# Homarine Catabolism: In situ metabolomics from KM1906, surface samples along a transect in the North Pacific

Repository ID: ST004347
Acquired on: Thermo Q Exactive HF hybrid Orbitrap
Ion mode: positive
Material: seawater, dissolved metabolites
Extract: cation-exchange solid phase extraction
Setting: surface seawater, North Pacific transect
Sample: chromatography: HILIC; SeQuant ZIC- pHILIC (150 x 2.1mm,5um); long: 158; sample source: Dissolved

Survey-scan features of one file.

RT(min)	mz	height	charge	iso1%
12.11	84.045	5.0e4	-	-
12.11	479.864	2.1e4	-	-
12.11	220.926	2.1e4	-	-
12.11	160.181	1.7e4	-	-
12.11	284.295	1.5e4	-	-
12.13	192.025	7.1e4	-	-
12.13	214.007	2.7e4	-	-
12.13	164.982	1.8e4	-	-
12.15	366.109	1.6e4	-	-
12.16	280.900	3.9e4	-	-
12.16	167.107	1.9e4	-	-
12.16	183.975	1.7e4	-	-
12.18	186.944	6.3e4	-	-
12.18	198.950	3.5e4	-	-
12.18	250.051	3.5e4	-	-
12.18	304.937	2.9e4	-	-
12.18	202.934	2.4e4	-	-
12.18	198.085	2.0e4	-	-
12.18	288.290	1.6e4	-	-
12.18	473.898	1.5e4	-	-
12.19	240.919	8.1e4	-	-
12.19	60.058	4.2e4	-	-
12.19	296.919	2.7e4	-	-
12.19	250.892	1.8e4	-	-
12.19	127.087	1.7e4	-	-
12.19	262.901	1.5e4	-	-
12.21	268.894	6.7e4	-	-
12.21	274.894	4.6e4	-	-
12.21	176.103	3.7e4	-	-
12.21	308.886	2.3e4	-	-
12.21	75.094	1.9e4	-	-
12.21	276.928	1.7e4	-	-
12.21	333.056	1.7e4	-	-
12.21	142.997	1.6e4	-	-
12.21	193.095	1.6e4	-	-
12.21	219.936	1.6e4	-	-
12.21	366.374	1.5e4	-	-
12.22	482.837	1.9e4	-	-
12.22	274.937	1.7e4	-	-
12.22	360.852	1.6e4	-	-
12.24	274.911	3.9e4	-	-
12.24	299.943	3.8e4	-	-
12.24	142.948	2.0e4	-	-
12.24	195.975	1.9e4	-	-
12.24	398.914	1.6e4	-	-
12.26	298.910	3.3e4	-	-
12.26	197.009	2.7e4	-	-
12.26	142.004	2.1e4	-	-
12.26	220.933	1.6e4	-	-
12.26	162.053	1.6e4	-	-
12.27	122.007	7.5e4	-	-
12.27	141.051	7.1e4	-	-
12.27	212.986	2.2e4	-	-
12.27	159.077	1.9e4	-	-
12.27	261.953	1.6e4	-	-
12.29	218.896	1.7e4	-	-
12.29	375.117	1.7e4	-	-
12.29	148.935	1.6e4	-	-
12.30	210.040	2.6e4	-	-
12.30	315.301	1.9e4	-	-
12.32	134.045	3.7e4	-	-
12.32	178.009	2.8e4	-	-
12.32	457.880	1.9e4	-	-
12.32	181.011	1.6e4	-	-
12.35	73.077	1.8e4	-	-
12.37	206.103	1.8e4	-	-
12.37	99.067	1.7e4	-	-
12.37	360.151	1.6e4	-	-
12.40	152.128	1.9e4	-	-
12.40	239.128	1.6e4	-	-
12.41	123.117	2.1e4	-	-
12.41	433.134	1.9e4	-	-
12.41	521.058	1.6e4	-	-
12.43	433.104	8.8e4	-	-
12.43	417.126	4.2e4	-	-
12.43	477.105	3.2e4	-	-
12.43	189.060	2.8e4	-	-
12.43	499.076	2.4e4	-	-
12.43	151.097	2.0e4	-	-
12.43	234.134	1.8e4	-	-
12.43	563.092	1.7e4	-	-
12.43	193.095	1.7e4	-	-
12.45	545.111	5.4e4	-	-
12.45	398.125	5.2e4	-	-
12.45	815.285	3.1e4	-	-
12.45	455.086	3.0e4	-	-
12.45	482.107	2.2e4	-	-
12.45	455.124	1.9e4	-	-
12.46	418.160	5.9e4	-	-
12.46	588.234	5.8e4	-	-
12.46	495.116	2.9e4	-	-
12.46	105.034	2.0e4	-	-
12.46	439.108	2.0e4	-	-
12.46	481.121	1.9e4	-	-
12.46	567.093	1.7e4	-	-
12.46	420.332	1.6e4	-	-
12.46	539.094	1.5e4	-	-
12.48	462.124	2.9e4	-	-
12.48	747.269	2.1e4	-	-
12.48	415.102	2.1e4	-	-
12.49	730.300	4.0e4	-	-
12.51	337.153	4.3e4	-	-
12.51	726.348	4.3e4	-	-
12.51	375.140	4.2e4	-	-
12.51	460.125	4.0e4	-	-
12.51	629.093	3.3e4	-	-
12.51	89.042	2.9e4	-	-
12.51	649.109	2.4e4	-	-
12.51	505.093	2.1e4	-	-
12.51	370.184	2.0e4	-	-
12.51	392.117	2.0e4	-	-
12.51	230.175	1.8e4	-	-
12.51	753.284	1.7e4	-	-
12.51	374.138	1.6e4	-	-
12.53	400.222	6.3e4	-	-
12.54	256.166	1.7e4	-	-
12.54	198.149	1.5e4	-	-
12.57	151.112	2.1e4	-	-
12.57	358.202	2.0e4	-	-
12.57	520.177	1.8e4	-	-
12.59	543.163	5.6e4	-	-
12.59	515.163	4.0e4	-	-
12.59	537.146	2.5e4	-	-
12.59	559.129	1.8e4	-	-
12.59	755.045	1.6e4	-	-
12.62	360.181	1.7e4	-	-
12.63	243.060	8.5e4	-	-
12.63	202.033	4.8e4	-	-
12.63	162.998	2.2e4	-	-
12.63	92.071	2.0e4	-	-
12.63	390.030	1.9e4	-	-
12.65	260.056	6.0e4	-	-
12.65	224.015	5.9e4	-	-
12.65	571.152	3.0e4	-	-
12.65	227.586	1.8e4	-	-
12.65	544.214	1.6e4	-	-
12.65	230.917	1.5e4	-	-
12.67	208.050	3.1e4	-	-
12.67	182.997	2.3e4	-	-
12.67	362.971	1.9e4	-	-
12.68	265.041	6.7e4	-	-
12.68	242.025	4.3e4	-	-
12.68	176.067	3.7e4	-	-
12.68	204.979	3.2e4	-	-
12.68	361.028	3.2e4	-	-
12.68	184.980	2.6e4	-	-
12.68	355.021	2.5e4	-	-
12.68	549.170	2.3e4	-	-
12.68	126.066	2.1e4	-	-
12.68	368.049	2.0e4	-	-
12.68	305.040	1.9e4	-	-
12.70	264.007	6.9e4	-	-
12.70	333.039	6.6e4	-	-
12.70	226.048	6.0e4	-	-
12.70	248.030	3.8e4	-	-
12.70	227.082	3.3e4	-	-
12.70	383.010	2.7e4	-	-
12.70	328.945	2.5e4	-	-
12.70	346.067	2.4e4	-	-
12.70	88.088	2.0e4	-	-
12.70	444.963	1.8e4	-	-
12.70	556.843	1.6e4	-	-
12.70	473.898	1.6e4	-	-
12.70	125.082	1.6e4	-	-
12.71	329.979	3.4e4	-	-
12.71	272.988	2.7e4	-	-
12.71	76.076	2.3e4	-	-
12.71	222.981	2.1e4	-	-
12.71	246.996	2.0e4	-	-
12.71	172.097	1.6e4	-	-
12.73	215.989	3.3e4	-	-
12.73	277.098	2.6e4	-	-
12.74	252.004	1.8e4	-	-
12.76	190.057	5.4e4	-	-
12.76	172.025	3.9e4	-	-
12.76	60.058	3.2e4	-	-
12.78	232.969	2.6e4	-	-
12.78	280.003	2.3e4	-	-
12.78	258.009	1.7e4	-	-
12.79	258.021	5.4e4	-	-
12.79	293.031	3.6e4	-	-
12.79	315.013	2.1e4	-	-
12.79	194.007	2.0e4	-	-
12.79	344.941	1.8e4	-	-
12.79	198.149	1.6e4	-	-
12.81	278.969	4.0e4	-	-
12.81	273.986	2.9e4	-	-
12.81	236.039	2.7e4	-	-
12.81	304.249	2.0e4	-	-
12.81	313.979	1.8e4	-	-
12.81	256.975	1.8e4	-	-
12.84	214.984	1.8e4	-	-
12.84	183.161	1.7e4	-	-
12.85	353.906	2.1e4	-	-
12.87	314.147	1.6e4	-	-
12.87	249.185	1.6e4	-	-
12.87	357.880	1.5e4	-	-
12.89	296.918	2.8e4	-	-
12.90	183.040	2.3e4	-	-
12.90	322.867	2.1e4	-	-
12.90	352.910	1.6e4	-	-
12.93	240.919	6.6e4	-	-
12.93	476.892	1.5e4	-	-
12.95	314.887	2.0e4	-	-
12.95	252.929	1.6e4	-	-
13.01	300.885	7.4e4	-	-
13.01	186.944	6.6e4	-	-
13.01	375.888	2.2e4	-	-
13.01	178.903	1.6e4	-	-
13.03	258.917	2.2e4	-	-
13.03	302.882	1.8e4	-	-
13.03	374.855	1.5e4	-	-
13.04	356.881	5.8e4	-	-
13.04	315.921	5.3e4	-	-
13.04	279.903	2.6e4	-	-
13.04	202.934	2.5e4	-	-
13.04	106.053	1.7e4	-	-
13.06	308.886	2.1e4	-	-
13.06	333.056	1.9e4	-	-
13.06	212.033	1.8e4	-	-
13.06	214.984	1.6e4	-	-
13.06	161.999	1.6e4	-	-
13.07	316.955	2.4e4	-	-
13.07	212.986	2.0e4	-	-
13.07	301.885	1.5e4	-	-
13.09	299.943	3.4e4	-	-
13.09	380.859	2.4e4	-	-
13.09	380.901	2.0e4	-	-
13.14	136.950	5.6e4	-	-
13.15	241.004	1.6e4	-	-
13.17	120.973	6.0e4	-	-
13.18	218.896	2.2e4	-	-
13.18	274.937	2.0e4	-	-
13.18	358.919	1.8e4	-	-
13.18	97.065	1.6e4	-	-
13.20	280.900	3.2e4	-	-
13.22	506.853	1.8e4	-	-
13.23	469.939	3.9e4	-	-
13.23	212.936	2.4e4	-	-
13.23	552.872	2.3e4	-	-
13.23	95.019	1.6e4	-	-
13.23	354.099	1.6e4	-	-
13.25	358.877	1.8e4	-	-
13.26	502.881	2.3e4	-	-
13.26	82.014	1.7e4	-	-
13.28	129.957	2.6e4	-	-
13.28	318.897	1.9e4	-	-
13.28	473.898	1.7e4	-	-
13.28	178.993	1.6e4	-	-
13.28	186.912	1.6e4	-	-
13.29	404.859	1.8e4	-	-
13.31	313.984	1.8e4	-	-
13.33	456.883	2.4e4	-	-
13.33	392.961	2.1e4	-	-
13.33	353.936	1.9e4	-	-
13.33	184.920	1.9e4	-	-
13.36	401.888	5.9e4	-	-
13.36	213.970	2.1e4	-	-
13.36	220.932	1.8e4	-	-
13.36	343.154	1.8e4	-	-
13.37	128.144	1.7e4	-	-
13.37	70.041	1.6e4	-	-
13.37	84.081	1.6e4	-	-
13.39	116.053	1.7e4	-	-
13.39	202.180	1.6e4	-	-
13.40	274.910	4.9e4	-	-
13.40	191.988	4.3e4	-	-
13.40	91.051	2.0e4	-	-
13.40	195.122	1.7e4	-	-
13.40	227.582	1.7e4	-	-
13.40	340.882	1.6e4	-	-
13.40	195.975	1.6e4	-	-
13.40	193.095	1.6e4	-	-
13.42	130.958	1.6e4	-	-
13.45	250.892	1.9e4	-	-
13.45	92.071	1.7e4	-	-
13.47	157.029	4.7e4	-	-
13.47	402.885	3.8e4	-	-
13.47	153.077	1.9e4	-	-
13.47	411.057	1.7e4	-	-
13.48	479.864	2.7e4	-	-
13.48	140.144	1.8e4	-	-
13.48	357.099	1.6e4	-	-
13.50	457.880	2.7e4	-	-
13.50	93.045	2.3e4	-	-
13.50	148.112	1.8e4	-	-
13.50	334.090	1.7e4	-	-
13.50	172.133	1.6e4	-	-
13.50	136.076	1.6e4	-	-
13.51	78.956	4.4e4	-	-
13.51	398.913	2.0e4	-	-
13.51	89.060	1.8e4	-	-
13.53	244.947	2.1e4	-	-
13.55	94.046	1.9e4	-	-
13.56	452.882	3.5e4	-	-
13.56	198.950	2.4e4	-	-
13.56	117.103	2.4e4	-	-
13.58	200.983	5.1e4	-	-
13.58	166.065	3.8e4	-	-
13.58	475.894	2.1e4	-	-
13.59	218.009	2.4e4	-	-
13.59	390.965	2.0e4	-	-
13.59	186.197	1.7e4	-	-
13.61	363.002	1.6e4	-	-
13.62	268.894	6.4e4	-	-
13.64	395.920	3.2e4	-	-
13.66	375.938	2.6e4	-	-
13.66	358.202	1.8e4	-	-
13.66	302.882	1.7e4	-	-
13.69	222.965	4.1e4	-	-
13.69	380.900	1.6e4	-	-
13.70	391.961	7.5e4	-	-
13.70	404.859	1.6e4	-	-
13.73	124.042	4.1e4	-	-
13.73	351.938	1.8e4	-	-
13.75	304.900	3.1e4	-	-
13.75	242.908	2.4e4	-	-
13.75	180.940	1.6e4	-	-
13.78	421.874	1.7e4	-	-
13.78	480.861	1.6e4	-	-
13.80	382.877	5.8e4	-	-
13.80	478.866	5.8e4	-	-
13.80	244.933	2.3e4	-	-
13.80	344.893	2.0e4	-	-
13.80	216.160	1.6e4	-	-
13.81	482.837	2.1e4	-	-
13.83	198.185	1.9e4	-	-
13.84	220.926	5.5e4	-	-
13.84	112.095	1.6e4	-	-
13.84	476.892	1.6e4	-	-
13.88	399.891	5.2e4	-	-
13.88	226.937	2.4e4	-	-
13.88	321.914	2.4e4	-	-
13.89	322.910	7.3e4	-	-
13.89	164.930	5.7e4	-	-
13.91	474.894	6.8e4	-	-
13.91	298.902	1.6e4	-	-
13.91	236.898	1.6e4	-	-
13.91	213.160	1.5e4	-	-
13.92	440.907	2.0e4	-	-
13.92	362.929	1.7e4	-	-
13.94	422.870	4.8e4	-	-
13.97	96.056	3.8e4	-	-
13.97	77.039	3.0e4	-	-
13.97	186.912	2.4e4	-	-
13.97	135.067	1.7e4	-	-
13.99	194.988	2.9e4	-	-
13.99	94.046	1.6e4	-	-
14.00	210.197	2.3e4	-	-
14.00	364.935	2.3e4	-	-
14.00	144.081	1.7e4	-	-
14.00	198.149	1.7e4	-	-
14.02	120.056	3.4e4	-	-
14.02	84.058	2.5e4	-	-
14.02	351.938	1.9e4	-	-
14.02	73.040	1.7e4	-	-
14.02	329.280	1.5e4	-	-
14.05	414.930	2.1e4	-	-
14.05	95.019	1.6e4	-	-
14.06	70.041	1.9e4	-	-
14.06	112.087	1.8e4	-	-
14.06	99.067	1.6e4	-	-
14.08	268.947	9.3e4	-	-
14.08	470.941	5.2e4	-	-
14.08	309.973	4.5e4	-	-
14.08	262.939	2.3e4	-	-
14.08	602.882	2.2e4	-	-
14.08	329.018	2.1e4	-	-
14.10	364.028	5.4e4	-	-
14.10	321.967	3.9e4	-	-
14.10	362.994	2.7e4	-	-
14.10	313.984	2.1e4	-	-
14.10	230.248	1.8e4	-	-
14.10	227.584	1.8e4	-	-
14.10	465.986	1.6e4	-	-
14.11	308.939	4.9e4	-	-
14.11	286.958	4.5e4	-	-
14.11	270.041	3.4e4	-	-
14.11	524.905	2.8e4	-	-
14.11	542.916	2.2e4	-	-
14.11	348.050	2.1e4	-	-
14.11	218.985	1.7e4	-	-
14.11	343.154	1.6e4	-	-
14.13	387.939	3.6e4	-	-
14.13	305.990	1.6e4	-	-
14.13	261.144	1.6e4	-	-
14.13	448.959	1.6e4	-	-
14.14	318.939	2.7e4	-	-
14.14	148.112	1.6e4	-	-
14.17	128.082	2.1e4	-	-
14.17	156.077	1.7e4	-	-
14.19	143.011	2.5e4	-	-
14.19	77.039	2.1e4	-	-
14.19	217.950	1.9e4	-	-
14.19	398.913	1.6e4	-	-
14.22	91.051	1.9e4	-	-
14.22	552.872	1.6e4	-	-
14.24	536.166	2.1e4	-	-
14.24	392.961	2.0e4	-	-
14.24	241.060	1.8e4	-	-
